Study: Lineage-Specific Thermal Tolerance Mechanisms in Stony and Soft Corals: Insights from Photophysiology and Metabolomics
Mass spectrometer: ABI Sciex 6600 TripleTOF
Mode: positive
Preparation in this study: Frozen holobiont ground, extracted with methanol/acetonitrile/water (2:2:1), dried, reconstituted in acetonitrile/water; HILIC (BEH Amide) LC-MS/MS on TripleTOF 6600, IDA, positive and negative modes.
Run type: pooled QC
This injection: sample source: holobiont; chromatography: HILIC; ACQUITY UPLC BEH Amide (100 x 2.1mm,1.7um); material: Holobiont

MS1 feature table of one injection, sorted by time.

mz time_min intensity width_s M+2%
351.217 1.09 5.6e6 5 -
333.206 1.09 4.6e6 5 -
469.835 1.09 3.2e6 5 -
305.211 1.09 2.9e6 5 -
403.161 1.09 1.6e6 16 -
354.337 1.09 1.6e6 5 -
734.557 1.09 1.5e6 10 -
497.225 1.09 1.4e6 12 -
450.334 1.09 1.4e6 5 -
473.141 1.09 1.0e6 3 -
478.348 1.10 1.4e7 5 -
296.124 1.10 5.3e6 6 -
139.087 1.10 4.3e6 7 -
496.157 1.10 3.1e6 11 -
938.662 1.10 2.3e6 7 -
187.107 1.10 1.6e6 3 -
277.180 1.10 1.5e6 5 -
159.117 1.10 1.2e6 5 -
84.064 1.10 1.2e6 14 -
264.218 1.11 6.3e6 7 -
195.123 1.11 3.3e6 7 -
421.308 1.11 3.0e6 10 -
400.379 1.11 2.7e6 6 -
314.277 1.11 1.6e6 20 -
389.267 1.11 1.5e6 3 -
127.073 1.11 1.4e6 17 -
164.082 1.11 1.3e6 11 -
357.129 1.11 1.3e6 7 -
328.150 1.11 1.2e6 5 -
402.394 1.12 8.1e6 7 -
438.335 1.12 3.6e6 8 -
752.604 1.12 2.7e6 14 -
448.320 1.12 2.1e6 10 -
645.234 1.12 2.1e6 29 -
495.296 1.12 2.0e6 7 -
471.341 1.12 2.0e6 5 -
312.326 1.12 1.9e6 8 -
359.220 1.12 1.6e6 7 -
226.082 1.12 1.5e6 11 -
277.216 1.12 1.4e6 11 -
523.212 1.12 1.3e6 10 -
653.231 1.12 1.2e6 7 -
590.551 1.12 1.1e6 9 -
467.210 1.12 1.0e6 5 -
429.274 1.13 7.3e6 8 -
123.055 1.13 5.1e6 5 -
604.567 1.13 3.6e6 15 -
410.303 1.13 3.4e6 8 -
514.167 1.13 3.0e6 11 -
813.578 1.13 2.4e6 5 -
586.556 1.13 2.0e6 16 -
452.167 1.13 1.8e6 11 -
450.151 1.13 1.8e6 9 -
451.330 1.13 1.7e6 8 -
293.211 1.13 1.6e6 8 -
507.370 1.13 1.5e6 5 -
529.206 1.13 1.5e6 8 -
440.167 1.13 1.3e6 3 -
155.010 1.14 9.4e6 7 -
378.166 1.14 3.6e6 7 -
427.353 1.14 3.2e6 18 -
496.193 1.14 2.7e6 16 -
491.848 1.14 2.3e6 5 -
450.379 1.14 2.3e6 13 -
369.264 1.14 1.4e6 3 -
415.258 1.14 1.4e6 5 -
468.380 1.14 1.2e6 6 -
213.088 1.14 1.1e6 6 -
500.361 1.15 1.4e7 6 -
769.278 1.15 6.1e6 20 -
316.321 1.15 4.6e6 7 -
352.257 1.15 3.5e6 9 -
731.339 1.15 2.0e6 7 -
379.261 1.16 1.4e7 9 -
711.561 1.16 3.9e6 13 -
418.389 1.16 2.2e6 6 -
308.118 1.16 2.1e6 13 -
403.284 1.16 1.7e6 11 -
173.035 1.16 1.5e6 10 -
982.688 1.16 1.4e6 3 -
493.355 1.16 1.3e6 4 -
180.113 1.16 1.2e6 3 -
227.104 1.16 1.2e6 3 -
593.276 1.17 1.3e7 5 -
512.188 1.17 6.8e6 16 -
306.134 1.17 3.5e6 7 -
284.295 1.17 2.5e6 9 -
396.288 1.17 1.9e6 10 -
808.610 1.17 1.7e6 8 -
529.383 1.17 1.7e6 3 -
728.568 1.17 1.2e6 7 -
194.154 1.17 1.1e6 5 -
401.243 1.17 1.1e6 5 -
454.365 1.18 4.0e6 28 -
443.166 1.18 3.9e6 13 -
291.061 1.18 2.6e6 7 -
398.327 1.18 1.7e6 11 -
438.156 1.18 1.2e6 13 -
811.636 1.18 1.1e6 5 -
878.569 1.20 9.7e6 23 -
710.557 1.20 8.6e6 12 -
548.504 1.20 2.7e6 13 -
819.291 1.20 1.7e6 56 -
804.577 1.20 1.4e6 11 -
411.140 1.20 1.3e6 9 -
750.549 1.20 1.1e6 5 -
810.540 1.20 9.6e5 7 -
784.607 1.21 4.5e6 7 -
390.358 1.21 3.1e6 7 -
522.375 1.22 1.3e7 6 -
355.248 1.22 4.5e6 6 -
288.290 1.22 3.2e6 8 -
786.623 1.22 3.1e6 7 -
539.289 1.22 1.4e6 13 -
285.221 1.22 1.3e6 10 -
676.233 1.22 1.2e6 11 -
239.149 1.23 4.4e6 8 -
164.093 1.23 3.8e6 80 -
277.180 1.23 2.9e6 7 -
112.062 1.23 2.5e6 197 -
513.861 1.23 2.0e6 6 -
880.576 1.23 1.9e6 24 -
680.228 1.23 1.5e6 50 -
216.125 1.23 1.4e6 9 -
576.447 1.24 1.0e7 11 -
758.593 1.24 6.7e6 8 -
696.542 1.24 3.3e6 14 -
783.512 1.24 1.7e6 12 -
363.252 1.24 1.6e6 20 -
712.564 1.24 1.3e6 7 -
681.290 1.24 1.2e6 20 -
708.259 1.24 1.2e6 7 -
760.608 1.25 4.5e6 8 -
272.258 1.25 2.8e6 9 -
756.577 1.25 1.9e6 11 -
508.327 1.25 1.6e6 5 -
566.249 1.25 1.3e6 5 -
230.248 1.25 1.2e6 4 -
318.281 1.25 1.0e6 5 -
598.430 1.26 1.4e7 11 -
256.264 1.26 1.2e7 9 -
731.566 1.26 3.4e6 8 -
523.473 1.26 1.7e6 9 -
515.367 1.26 1.6e6 5 -
215.129 1.26 1.5e6 44 -
563.204 1.26 1.2e6 6 -
165.088 1.26 1.1e6 4 -
124.087 1.27 1.4e7 77 -
732.578 1.27 7.3e6 9 -
185.092 1.27 5.2e6 7 -
139.098 1.27 3.2e6 87 -
400.415 1.27 3.1e6 8 -
333.129 1.27 2.4e6 7 -
243.098 1.27 1.3e6 6 -
534.488 1.27 1.3e6 11 -
81.045 1.27 1.2e6 7 -
596.413 1.27 1.2e6 9 -
288.253 1.27 1.0e6 7 -
321.156 1.27 1.0e6 3 -
542.225 1.27 9.9e5 6 -
122.071 1.28 9.4e6 98 -
386.399 1.28 7.3e6 9 -
562.432 1.28 4.2e6 11 -
140.107 1.28 3.2e6 91 -
565.245 1.28 2.6e6 9 -
300.290 1.28 2.4e6 11 -
126.066 1.28 1.7e6 52 -
285.243 1.28 1.4e6 14 -
521.457 1.28 1.2e6 7 -
764.640 1.29 6.7e6 9 -
736.607 1.29 3.9e6 9 -
154.123 1.29 3.2e6 97 -
697.546 1.29 1.8e6 13 -
305.245 1.29 1.6e6 7 -
178.134 1.29 1.6e6 13 -
191.154 1.29 1.4e6 26 -
482.177 1.29 1.3e6 16 -
227.129 1.29 1.2e6 5 -
227.104 1.29 1.2e6 12 -
614.403 1.29 1.1e6 7 -
734.593 1.31 9.2e6 9 -
544.388 1.31 7.6e6 8 -
730.562 1.31 6.5e6 9 -
784.525 1.31 3.7e6 14 -
733.581 1.31 3.6e6 11 -
782.509 1.31 3.4e6 15 -
174.103 1.31 3.4e6 55 -
96.081 1.31 3.3e6 50 -
213.113 1.31 2.3e6 81 -
190.134 1.31 1.5e6 37 -
173.107 1.31 1.3e6 7 -
113.108 1.31 1.2e6 5 -
184.087 1.31 1.2e6 6 -
584.414 1.32 6.3e6 12 -
738.625 1.32 4.9e6 9 -
159.067 1.32 1.7e6 85 -
563.435 1.32 1.3e6 10 -
161.082 1.33 3.9e6 89 -
133.076 1.33 2.4e6 22 -
151.098 1.33 2.4e6 85 -
